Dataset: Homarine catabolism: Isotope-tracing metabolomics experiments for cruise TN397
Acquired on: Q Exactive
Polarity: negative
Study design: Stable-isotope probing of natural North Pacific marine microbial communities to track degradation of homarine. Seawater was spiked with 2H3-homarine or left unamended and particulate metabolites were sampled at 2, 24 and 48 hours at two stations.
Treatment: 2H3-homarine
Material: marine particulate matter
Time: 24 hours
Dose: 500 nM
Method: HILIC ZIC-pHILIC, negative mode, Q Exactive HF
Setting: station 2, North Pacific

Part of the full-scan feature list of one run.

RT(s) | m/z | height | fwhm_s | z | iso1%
345 | 61.0165 | 6.2e5 | 4 | - | -
347 | 91.0290 | 1.8e6 | 10 | - | -
347 | 66.0085 | 5.4e5 | 5 | - | -
350 | 61.0169 | 8.4e5 | 9 | - | -
351 | 91.0290 | 1.4e6 | 5 | - | -
354 | 61.9871 | 3.8e6 | 12 | - | -
356 | 96.9687 | 7.1e5 | 81 | - | -
360 | 139.0583 | 5.0e5 | 5 | - | -
361 | 91.0290 | 2.1e6 | 9 | - | -
361 | 132.0558 | 1.5e6 | 19 | - | -
361 | 120.0557 | 1.1e6 | 20 | - | -
362 | 107.0433 | 9.4e5 | 48 | 1 | 6
362 | 105.0447 | 7.5e5 | 21 | - | -
362 | 130.0401 | 6.9e5 | 36 | - | -
364 | 61.9871 | 4.1e6 | 4 | - | -
372 | 61.0166 | 1.1e6 | 5 | - | -
376 | 139.0584 | 2.2e6 | 22 | 1 | 8
378 | 61.9871 | 4.3e6 | 14 | - | -
378 | 109.0397 | 3.0e6 | 41 | - | -
378 | 121.0510 | 1.4e6 | 4 | - | -
378 | 105.0448 | 8.4e5 | 15 | - | -
381 | 61.0174 | 5.7e5 | 5 | - | -
383 | 105.0447 | 6.7e5 | 6 | - | -
384 | 81.0447 | 8.6e5 | 55 | - | -
384 | 61.0166 | 7.5e5 | 4 | - | -
389 | 107.0353 | 9.2e6 | 4 | 1 | 5
389 | 83.0239 | 6.4e6 | 4 | 1 | 3
389 | 61.9871 | 5.7e6 | 6 | - | -
389 | 109.0397 | 4.7e6 | 4 | 1 | 6
389 | 82.0399 | 4.5e6 | 4 | 1 | 3
389 | 91.0291 | 3.1e6 | 28 | - | -
389 | 121.0510 | 3.1e6 | 4 | 1 | 5
389 | 132.0558 | 2.5e6 | 5 | 1 | 11
389 | 145.0511 | 2.2e6 | 4 | 1 | 6
389 | 66.0086 | 1.6e6 | 4 | - | -
389 | 134.0350 | 1.6e6 | 4 | - | -
389 | 120.0557 | 1.5e6 | 5 | 1 | 9
389 | 136.0507 | 1.4e6 | 4 | - | -
389 | 131.0354 | 1.3e6 | 4 | 1 | 4
389 | 163.0618 | 1.3e6 | 4 | 1 | 6
389 | 81.0447 | 1.3e6 | 5 | 1 | 7
389 | 133.0510 | 1.2e6 | 5 | - | -
389 | 124.0506 | 1.2e6 | 4 | - | -
389 | 122.0350 | 1.2e6 | 4 | 1 | 4
389 | 148.0508 | 1.1e6 | 4 | 1 | 7
389 | 118.0400 | 1.1e6 | 4 | - | -
389 | 123.0554 | 1.1e6 | 5 | - | -
389 | 111.0553 | 9.4e5 | 5 | - | -
389 | 147.0668 | 9.1e5 | 4 | - | -
389 | 135.0667 | 8.8e5 | 4 | - | -
389 | 150.0665 | 8.6e5 | 4 | 1 | 7
389 | 95.0240 | 8.5e5 | 5 | - | -
389 | 105.0448 | 8.2e5 | 25 | - | -
389 | 97.0396 | 7.6e5 | 4 | - | -
389 | 108.0557 | 7.0e5 | 4 | - | -
389 | 157.0513 | 6.9e5 | 5 | 1 | 8
389 | 175.0619 | 6.5e5 | 4 | - | -
389 | 138.0664 | 6.3e5 | 5 | - | -
389 | 134.0715 | 6.3e5 | 4 | - | -
389 | 108.0193 | 6.0e5 | 4 | - | -
389 | 159.0669 | 5.9e5 | 5 | - | -
389 | 177.0776 | 5.8e5 | 4 | - | -
389 | 149.0461 | 5.5e5 | 4 | - | -
389 | 179.0569 | 5.3e5 | 4 | - | -
389 | 90.0087 | 5.2e5 | 6 | - | -
389 | 202.0732 | 5.1e5 | 4 | - | -
389 | 84.0192 | 4.9e5 | 4 | - | -
392 | 135.9442 | 7.2e5 | 120 | - | -
397 | 80.9640 | 8.0e5 | 11 | - | -
401 | 61.0174 | 5.2e5 | 5 | - | -
404 | 61.0168 | 1.0e6 | 5 | - | -
405 | 61.9871 | 3.6e6 | 6 | - | -
408 | 82.0399 | 1.2e6 | 9 | - | -
408 | 92.0243 | 1.0e6 | 23 | - | -
408 | 110.0349 | 4.9e5 | 19 | - | -
412 | 61.0172 | 7.8e5 | 8 | - | -
413 | 61.9871 | 3.5e6 | 5 | - | -
416 | 61.9871 | 3.8e6 | 25 | - | -
418 | 96.9687 | 5.5e5 | 9 | - | -
418 | 109.0396 | 1.2e6 | 6 | - | -
418 | 61.0166 | 9.4e5 | 6 | - | -
421 | 130.0864 | 1.1e6 | 15 | - | -
423 | 91.0290 | 1.2e6 | 8 | - | -
424 | 124.9904 | 2.6e7 | 10 | 1 | 2
424 | 80.9640 | 1.0e6 | 46 | - | -
425 | 109.0396 | 1.4e6 | 5 | - | -
428 | 128.0343 | 7.6e6 | 17 | 1 | 6
431 | 109.0397 | 1.3e6 | 18 | - | -
432 | 92.0243 | 8.0e5 | 78 | 1 | 5
433 | 96.9687 | 6.3e5 | 23 | - | -
437 | 139.0157 | 6.0e5 | 21 | - | -
441 | 91.0290 | 1.1e6 | 15 | - | -
443 | 61.9871 | 3.2e6 | 8 | - | -
446 | 96.9687 | 6.5e5 | 5 | - | -
448 | 61.0172 | 5.4e5 | 5 | - | -
448 | 61.9871 | 3.3e6 | 9 | - | -
449 | 126.9862 | 7.2e5 | 23 | - | -
455 | 91.0291 | 1.2e6 | 13 | - | -
456 | 107.0356 | 1.0e6 | 5 | - | -
459 | 80.9640 | 8.6e5 | 5 | - | -
459 | 96.9687 | 7.8e5 | 22 | - | -
459 | 61.0165 | 7.4e5 | 5 | - | -
460 | 83.0239 | 1.8e6 | 46 | - | -
460 | 61.0173 | 5.6e5 | 9 | - | -
461 | 61.9871 | 3.4e6 | 6 | - | -
462 | 75.0076 | 1.7e6 | 9 | - | -
462 | 80.9640 | 8.9e5 | 44 | - | -
466 | 166.0537 | 2.2e6 | 535 | - | -
468 | 61.9871 | 3.3e6 | 6 | - | -
471 | 61.0166 | 8.1e5 | 6 | - | -
471 | 107.0353 | 2.4e6 | 6 | - | -
471 | 109.0397 | 1.5e6 | 48 | - | -
471 | 121.0510 | 7.8e5 | 5 | - | -
471 | 96.9687 | 7.5e5 | 4 | - | -
471 | 133.0510 | 5.8e5 | 6 | - | -
473 | 83.0239 | 1.8e6 | 19 | - | -
476 | 61.0174 | 4.9e5 | 11 | - | -
479 | 124.9904 | 4.8e5 | 14 | - | -
480 | 178.0715 | 1.7e6 | 13 | 1 | 8
480 | 116.0707 | 1.2e6 | 13 | - | -
482 | 93.0335 | 5.5e5 | 162 | - | -
486 | 61.0006 | 7.2e5 | 55 | - | -
487 | 82.0399 | 9.3e5 | 44 | - | -
490 | 62.9961 | 5.9e6 | 564 | 1 | 2
490 | 140.9184 | 3.2e6 | 35 | - | -
490 | 61.0167 | 9.8e5 | 6 | - | -
491 | 78.9177 | 3.8e7 | 31 | - | -
491 | 61.9960 | 7.0e5 | 554 | - | -
491 | 95.9791 | 6.6e5 | 271 | - | -
494 | 80.9157 | 4.6e7 | 30 | - | -
494 | 61.9952 | 8.0e6 | 563 | - | -
494 | 142.9164 | 3.2e6 | 35 | - | -
494 | 267.0738 | 7.4e5 | 16 | 1 | 11
499 | 61.9871 | 2.1e6 | 14 | - | -
504 | 155.0012 | 4.4e6 | 10 | 1 | 4
504 | 91.0291 | 1.3e6 | 57 | - | -
506 | 254.8822 | 7.1e5 | 40 | - | -
506 | 252.8842 | 6.5e5 | 40 | - | -
513 | 61.9871 | 2.0e6 | 6 | - | -
513 | 61.0166 | 9.0e5 | 5 | - | -
513 | 76.9689 | 6.9e5 | 216 | - | -
520 | 61.9871 | 2.2e6 | 8 | - | -
521 | 75.0076 | 7.0e5 | 13 | - | -
523 | 109.0397 | 1.6e6 | 13 | - | -
525 | 61.9871 | 2.1e6 | 18 | - | -
530 | 75.0076 | 7.6e5 | 24 | - | -
533 | 80.9640 | 8.1e5 | 46 | - | -
534 | 76.9689 | 6.5e5 | 35 | - | -
536 | 92.0243 | 5.3e5 | 4 | - | -
536 | 61.0167 | 6.6e5 | 9 | - | -
540 | 150.0414 | 8.9e5 | 12 | 1 | 7
544 | 109.0397 | 1.1e6 | 18 | - | -
544 | 91.0291 | 9.3e5 | 20 | - | -
544 | 132.0558 | 9.1e5 | 38 | - | -
544 | 92.0243 | 8.1e5 | 16 | - | -
546 | 61.9871 | 1.9e6 | 5 | - | -
546 | 134.8937 | 5.7e5 | 40 | - | -
547 | 151.0254 | 1.6e6 | 13 | 1 | 7
549 | 91.0291 | 7.9e5 | 31 | - | -
550 | 61.9871 | 2.0e6 | 7 | - | -
552 | 80.9640 | 6.9e5 | 15 | - | -
554 | 61.0166 | 5.9e5 | 10 | - | -
554 | 244.0828 | 5.5e5 | 19 | - | -
555 | 208.9344 | 1.1e6 | 25 | - | -
560 | 80.9157 | 9.1e5 | 7 | - | -
560 | 92.9269 | 5.0e5 | 20 | - | -
565 | 61.9871 | 1.9e6 | 14 | - | -
567 | 130.8883 | 6.0e5 | 34 | - | -
567 | 92.9269 | 5.5e5 | 28 | - | -
569 | 80.9157 | 1.1e6 | 14 | - | -
569 | 246.0573 | 5.7e5 | 85 | - | -
574 | 78.9177 | 6.8e5 | 9 | - | -
576 | 155.0012 | 4.0e6 | 54 | - | -
580 | 61.9871 | 2.1e6 | 15 | - | -
580 | 61.0167 | 5.1e5 | 6 | - | -
593 | 244.0827 | 8.3e5 | 12 | 1 | 11
593 | 83.0240 | 1.5e6 | 81 | - | -
593 | 92.0243 | 5.4e5 | 45 | - | -
600 | 61.9871 | 2.4e6 | 15 | - | -
602 | 92.9269 | 5.2e5 | 9 | - | -
608 | 92.9269 | 5.1e5 | 6 | - | -
622 | 154.0172 | 1.1e6 | 14 | 1 | 4
624 | 92.9269 | 5.1e5 | 16 | - | -
629 | 89.9686 | 4.9e5 | 9 | - | -
632 | 92.9269 | 4.8e5 | 16 | - | -
635 | 245.0433 | 2.1e6 | 9 | 1 | 6
636 | 135.0290 | 1.8e6 | 11 | 1 | 4
638 | 163.0797 | 2.6e6 | 9 | 1 | 7
639 | 140.9750 | 9.4e5 | 35 | - | -
643 | 195.9757 | 8.5e5 | 35 | - | -
643 | 89.9686 | 6.3e5 | 16 | - | -
643 | 70.9449 | 3.9e6 | 42 | - | -
643 | 72.9420 | 3.3e6 | 40 | - | -
643 | 142.9720 | 1.0e6 | 34 | - | -
643 | 87.9715 | 9.2e5 | 34 | - | -
643 | 74.9390 | 6.9e5 | 33 | - | -
643 | 193.9787 | 6.5e5 | 35 | - | -
645 | 289.0700 | 1.4e6 | 15 | 1 | 10
646 | 61.9872 | 2.9e6 | 49 | - | -
649 | 92.9269 | 5.2e5 | 6 | - | -
